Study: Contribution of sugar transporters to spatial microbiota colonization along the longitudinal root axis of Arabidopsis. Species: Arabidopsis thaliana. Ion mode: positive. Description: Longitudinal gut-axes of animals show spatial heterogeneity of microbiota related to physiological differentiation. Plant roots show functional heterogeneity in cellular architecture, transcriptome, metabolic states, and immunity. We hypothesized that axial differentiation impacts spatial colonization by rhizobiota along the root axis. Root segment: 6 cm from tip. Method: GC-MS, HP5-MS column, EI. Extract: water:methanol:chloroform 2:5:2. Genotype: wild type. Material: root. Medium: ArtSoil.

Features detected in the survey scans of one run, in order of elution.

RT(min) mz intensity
14.23 317.134 4.5e3
14.23 345.129 4.5e3
14.23 163.092 3.8e3
14.26 219.083 4.1e3
14.27 207.025 1.3e4
14.27 335.140 6.9e3
14.27 281.041 1.4e4
14.27 295.093 1.1e4
14.27 369.108 6.1e3
14.27 243.112 5.5e3
14.27 355.057 4.5e3
14.27 257.093 4.5e3
14.27 296.092 4.0e3
14.27 271.108 3.7e3
14.27 282.040 3.5e3
14.27 133.034 4.2e3
14.28 217.092 2.7e4
14.28 205.095 4.7e3
14.28 189.070 3.6e3
14.28 204.092 1.7e4
14.28 191.084 1.2e4
14.29 345.159 3.7e3
14.31 129.053 2.0e4
14.31 213.077 1.4e4
14.31 130.060 6.1e3
14.31 227.091 3.9e3
14.35 129.065 2.1e4
14.35 450.193 8.4e3
14.35 78.025 7.1e3
14.35 241.067 6.6e3
14.35 257.092 6.2e3
14.35 232.087 4.7e3
14.35 229.092 3.7e3
14.35 127.023 3.7e3
14.35 254.072 3.2e3
14.35 171.073 3.1e3
14.35 342.104 3.0e3
14.36 68.993 2.3e4
14.36 169.062 2.0e4
14.36 189.070 1.8e4
14.36 243.112 1.8e4
14.36 271.108 1.2e4
14.36 117.033 1.2e4
14.36 133.042 1.0e4
14.36 228.059 9.8e3
14.36 333.159 9.7e3
14.36 133.010 9.4e3
14.36 319.139 9.4e3
14.36 143.048 9.2e3
14.36 331.146 8.7e3
14.36 467.195 8.7e3
14.36 317.127 8.2e3
14.36 345.123 7.9e3
14.36 203.084 7.7e3
14.36 305.130 6.9e3
14.36 172.074 6.9e3
14.36 241.070 5.9e3
14.36 134.039 5.8e3
14.36 221.077 5.7e3
14.36 332.149 5.2e3
14.36 170.067 4.9e3
14.36 435.171 4.8e3
14.36 155.053 4.7e3
14.36 244.111 4.6e3
14.36 81.031 4.6e3
14.36 347.135 4.5e3
14.36 232.085 4.2e3
14.36 233.091 3.7e3
14.36 259.108 3.4e3
14.36 226.043 3.3e3
14.36 306.133 3.3e3
14.36 101.036 3.3e3
14.36 184.036 3.3e3
14.36 344.118 3.2e3
14.36 151.035 3.2e3
14.36 242.093 3.2e3
14.36 334.157 3.1e3
14.36 215.085 3.1e3
14.36 103.015 3.0e3
14.36 314.110 3.0e3
14.36 129.032 1.6e4
14.36 231.085 5.5e3
14.36 113.037 3.6e3
14.37 245.094 8.6e3
14.37 179.082 6.7e3
14.37 316.091 1.9e4
14.37 157.058 1.6e4
14.38 157.027 2.1e4
14.38 288.129 3.3e3
14.41 103.053 2.4e4
14.41 204.092 1.1e4
14.41 277.136 7.8e3
14.41 172.090 3.2e3
14.41 364.166 7.8e3
14.46 301.118 4.8e3
14.46 116.027 4.6e3
14.46 163.058 3.2e3
14.46 247.109 2.5e4
14.46 157.063 2.5e4
14.46 305.130 2.1e4
14.46 261.123 1.4e4
14.46 89.039 1.1e4
14.46 365.151 1.0e4
14.46 143.048 7.9e3
14.46 435.169 6.9e3
14.46 345.125 5.7e3
14.46 359.138 5.4e3
14.46 159.074 4.9e3
14.46 375.136 4.5e3
14.46 113.025 3.0e3
14.46 207.026 2.9e3
14.46 129.067 2.5e4
14.46 319.146 2.4e4
14.46 117.033 1.7e4
14.46 220.090 1.7e4
14.46 131.040 1.4e4
14.46 333.129 1.4e4
14.46 204.092 1.2e4
14.46 133.048 1.1e4
14.46 191.084 1.1e4
14.46 229.099 1.0e4
14.46 133.009 8.5e3
14.46 221.084 7.6e3
14.46 334.131 6.5e3
14.46 169.062 5.6e3
14.46 245.091 5.4e3
14.46 335.133 4.9e3
14.46 271.076 4.5e3
14.46 262.122 4.4e3
14.46 230.103 3.6e3
14.46 233.094 3.4e3
14.46 317.128 3.3e3
14.46 197.058 3.3e3
14.46 244.087 3.2e3
14.46 146.073 3.1e3
14.46 406.167 3.1e3
14.46 257.097 3.1e3
14.47 331.145 2.1e4
14.47 189.072 1.8e4
14.47 103.054 1.7e4
14.47 129.032 1.1e4
14.47 243.084 9.3e3
14.47 259.107 5.2e3
14.47 130.055 5.1e3
14.47 361.125 4.4e3
14.47 431.164 5.8e3
14.47 187.101 3.3e3
14.47 303.110 7.0e3
14.47 431.162 4.5e3
14.47 446.185 4.4e3
14.47 100.018 3.1e3
14.48 172.090 3.7e3
14.49 307.146 2.2e4
14.49 364.166 5.3e3
14.51 518.222 1.5e4
14.51 428.176 7.7e3
14.51 188.086 7.1e3
14.53 160.073 2.9e3
14.55 303.110 6.8e3
14.55 236.063 1.3e4
14.55 229.099 1.2e4
14.55 482.165 1.1e4
14.55 146.017 5.6e3
14.55 230.104 5.6e3
14.55 289.069 4.3e3
14.55 321.143 3.9e3
14.55 201.104 3.6e3
14.56 73.122 1.3e4
14.56 317.130 4.0e3
14.56 435.170 3.0e3
14.56 243.107 4.8e3
14.56 345.125 4.0e3
14.57 207.032 4.4e3
14.57 131.037 1.2e4
14.57 369.130 9.2e3
14.57 368.152 6.6e3
14.57 169.062 6.5e3
14.57 233.089 3.1e3
14.57 206.092 2.5e4
14.57 178.074 1.4e4
14.57 163.054 9.0e3
14.57 203.084 7.9e3
14.57 290.143 7.6e3
14.57 397.118 7.3e3
14.57 116.026 6.6e3
14.57 207.089 6.2e3
14.57 307.073 3.4e3
14.57 271.107 3.1e3
14.58 129.032 1.0e4
14.58 377.149 8.3e3
14.58 146.070 5.0e3
14.58 135.058 3.9e3
14.58 287.102 3.7e3
14.62 318.138 1.1e4
14.62 432.179 4.2e3
14.62 210.087 5.8e3
14.62 72.038 5.6e3
14.62 323.144 5.3e3
14.62 275.122 5.3e3
14.62 175.054 5.0e3
14.62 186.085 4.2e3
14.62 245.104 4.0e3
14.62 148.168 4.0e3
14.62 265.101 3.9e3
14.62 358.152 3.8e3
14.62 247.106 3.7e3
14.62 333.137 3.3e3
14.63 291.116 2.9e4
14.63 305.131 2.8e4
14.63 105.069 2.6e4
14.63 130.067 2.6e4
14.63 131.032 2.5e4
14.63 201.098 2.4e4
14.63 277.137 2.0e4
14.63 307.144 1.8e4
14.63 274.119 1.5e4
14.63 83.047 1.5e4
14.63 364.166 1.5e4
14.63 221.077 1.4e4
14.63 233.116 1.2e4
14.63 143.047 1.2e4
14.63 306.134 1.2e4
14.63 163.064 1.1e4
14.63 374.150 1.1e4
14.63 100.057 9.8e3
14.63 150.048 9.8e3
14.63 244.109 9.8e3
14.63 262.119 9.2e3
14.63 232.106 9.2e3
14.63 300.134 9.0e3
14.63 343.134 8.8e3
14.63 269.116 7.8e3
14.63 365.169 7.2e3
14.63 114.034 7.2e3
14.63 278.135 7.0e3
14.63 172.090 6.6e3
14.63 344.138 6.5e3
14.63 75.102 5.9e3
14.63 207.027 5.9e3
14.63 234.101 5.7e3
14.63 246.100 5.6e3
14.63 466.210 5.6e3
14.63 464.197 5.6e3
14.63 215.081 4.7e3
14.63 173.081 4.7e3
14.63 243.097 4.4e3
14.63 91.050 4.2e3
14.63 142.061 4.2e3
14.63 268.108 4.2e3
14.63 145.054 3.8e3
14.63 332.147 3.7e3
14.63 270.118 3.6e3
14.63 256.108 3.5e3
14.63 135.040 3.4e3
14.63 222.078 3.3e3
14.63 276.130 3.3e3
14.63 113.038 3.1e3
14.63 366.167 3.1e3
14.63 279.134 3.0e3
14.63 191.084 2.6e4
14.63 216.082 1.4e4
14.63 376.164 7.6e3
14.63 101.039 6.7e3
14.63 151.036 5.9e3
14.63 102.040 4.1e3
14.63 128.050 3.6e3
14.63 82.027 3.6e3
14.63 86.041 3.4e3
14.63 345.137 3.3e3
14.63 331.142 3.1e3
14.63 134.043 5.1e3
14.67 174.106 7.9e3
14.67 244.080 6.1e3
14.67 131.081 3.4e3
14.68 156.114 8.8e3
14.69 205.099 2.6e4
14.69 273.103 7.1e3
14.70 100.066 3.2e3
14.70 303.109 1.6e4
14.70 406.162 4.6e3
14.70 289.127 2.9e3
14.71 78.023 6.1e3
14.71 127.022 3.8e3
14.71 129.033 8.3e3
14.71 129.065 8.2e3
14.71 219.096 7.8e3
14.71 133.010 6.2e3
14.71 241.068 4.8e3
14.71 143.048 4.6e3
14.71 331.143 3.5e3
14.71 130.063 3.2e3
14.71 345.126 3.2e3
14.71 231.086 3.0e3
14.72 218.101 2.1e4
14.72 191.085 1.6e4
14.72 361.155 1.1e4
14.72 450.195 8.7e3
14.72 169.062 5.9e3
14.72 333.159 5.5e3
14.72 305.130 5.0e3
14.72 362.156 5.0e3
14.72 467.196 4.4e3
14.72 203.084 4.1e3
14.72 232.088 4.1e3
14.72 257.094 4.1e3
14.72 134.040 3.5e3
14.75 299.229 8.1e3
14.75 117.033 1.7e4
14.77 324.145 5.5e3
14.77 293.120 4.3e3
14.78 89.039 9.9e3
14.78 277.138 3.5e3
14.78 230.102 3.2e3
14.78 157.063 2.7e4
14.78 129.067 2.3e4
14.78 160.073 2.3e4
14.78 103.053 1.5e4
14.78 204.091 1.1e4
14.78 229.099 1.1e4
14.78 189.070 1.0e4
14.78 133.053 7.7e3
14.78 201.097 5.5e3
14.78 133.009 5.1e3
14.78 161.077 4.9e3
14.78 130.066 4.7e3
14.78 291.115 4.4e3
14.78 233.115 4.3e3
14.78 305.131 4.3e3
14.78 100.064 3.7e3
14.78 105.067 3.6e3
14.78 221.077 3.1e3
14.78 307.144 3.3e3
14.79 202.098 3.6e3
14.82 218.096 1.1e4
14.88 244.079 1.7e4
14.89 206.098 2.6e4
14.89 129.032 1.2e4
14.89 150.048 3.9e3
14.89 215.081 3.7e3
14.89 346.159 3.5e3
14.89 169.062 3.3e3
14.89 149.050 2.8e4
14.89 189.070 2.7e4
14.89 103.053 2.6e4
14.89 191.084 2.1e4
14.89 331.145 1.5e4
14.89 305.131 1.4e4
14.89 89.038 1.2e4
14.89 133.043 1.2e4
14.89 133.009 1.0e4
14.89 207.097 8.8e3
14.89 221.078 7.9e3
14.89 291.116 7.5e3
14.89 306.135 6.7e3
14.89 255.114 6.2e3
14.89 143.049 5.3e3
14.89 230.102 5.3e3
14.89 203.084 4.8e3
14.89 83.047 4.4e3
14.89 69.027 3.3e3
14.89 307.145 2.7e4
14.89 229.099 1.6e4
14.89 345.159 1.2e4
14.89 277.137 9.8e3
14.89 421.191 8.2e3
14.89 231.108 7.9e3
14.89 130.067 5.7e3
14.89 259.107 4.5e3
14.89 183.078 4.4e3
14.89 101.038 3.7e3
14.89 278.135 3.2e3
14.90 419.176 5.5e3
14.95 374.115 1.1e4
14.95 375.124 3.5e3
14.96 334.123 5.2e3
14.97 304.122 4.5e3
14.97 359.106 4.2e3
14.98 192.085 2.7e4
14.98 304.120 3.8e3
14.98 303.116 3.2e3
14.98 245.102 9.6e3
14.98 101.037 9.6e3
14.98 72.037 5.7e3
14.98 101.002 4.3e3
14.98 142.072 4.0e3
14.98 335.157 3.7e3
14.98 64.959 3.7e3
14.98 308.126 3.2e3
14.98 131.033 3.0e4
14.98 169.062 2.9e4
14.98 203.084 2.7e4
14.98 133.009 2.7e4
14.98 333.157 2.6e4
14.98 361.153 2.5e4
14.98 345.124 2.5e4
14.98 305.130 2.4e4
14.98 69.031 2.4e4
14.98 257.092 2.1e4
14.98 143.048 2.0e4
14.98 271.108 1.8e4
